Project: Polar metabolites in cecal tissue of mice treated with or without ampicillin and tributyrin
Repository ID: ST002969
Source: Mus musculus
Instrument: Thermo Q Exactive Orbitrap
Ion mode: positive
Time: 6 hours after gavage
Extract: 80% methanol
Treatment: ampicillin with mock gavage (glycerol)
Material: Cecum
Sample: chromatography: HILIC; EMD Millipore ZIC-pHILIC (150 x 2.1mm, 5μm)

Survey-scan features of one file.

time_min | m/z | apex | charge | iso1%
12.82 | 465.208 | 1.8e5 | 1 | 19
12.82 | 453.235 | 1.4e5 | 1 | 25
12.82 | 487.280 | 1.3e5 | 1 | 27
12.82 | 778.373 | 1.1e5 | 1 | 40
12.82 | 444.142 | 7.5e4 | 1 | 20
12.85 | 124.999 | 3.4e5 | - | -
12.85 | 203.102 | 3.3e5 | - | -
12.85 | 218.102 | 2.9e5 | - | -
12.85 | 247.140 | 2.0e5 | - | -
12.85 | 222.097 | 8.4e4 | - | -
12.85 | 266.123 | 8.0e4 | - | -
12.85 | 622.209 | 8.8e4 | 1 | 24
12.85 | 795.276 | 8.1e4 | - | -
12.88 | 385.128 | 3.5e5 | - | -
12.88 | 105.110 | 1.4e5 | - | -
12.89 | 491.180 | 2.8e5 | 1 | 20
12.89 | 507.154 | 1.6e5 | 1 | 15
12.89 | 548.332 | 1.1e5 | - | -
12.89 | 701.244 | 7.3e4 | - | -
12.91 | 86.096 | 7.6e5 | - | -
12.91 | 361.087 | 3.3e5 | - | -
12.91 | 336.087 | 2.6e5 | - | -
12.91 | 404.148 | 2.0e5 | - | -
12.92 | 469.198 | 6.7e5 | 1 | 17
12.92 | 474.164 | 4.0e5 | 1 | 21
12.92 | 748.282 | 2.0e5 | 1 | 27
12.92 | 565.155 | 1.5e5 | 1 | 27
12.92 | 533.294 | 1.5e5 | 1 | 32
12.94 | 283.110 | 7.5e5 | - | -
12.94 | 166.053 | 5.5e5 | - | -
12.94 | 257.975 | 2.2e5 | - | -
12.94 | 232.118 | 1.6e5 | - | -
12.95 | 446.159 | 4.3e5 | - | -
12.95 | 665.745 | 3.2e5 | 2 | 50
12.95 | 534.186 | 2.6e5 | 2 | 34
12.95 | 802.283 | 2.2e5 | 1 | 24
12.95 | 486.221 | 1.8e5 | 1 | 19
12.95 | 673.732 | 1.7e5 | 2 | 55
12.95 | 445.163 | 1.1e5 | - | -
12.95 | 537.697 | 1.0e5 | - | -
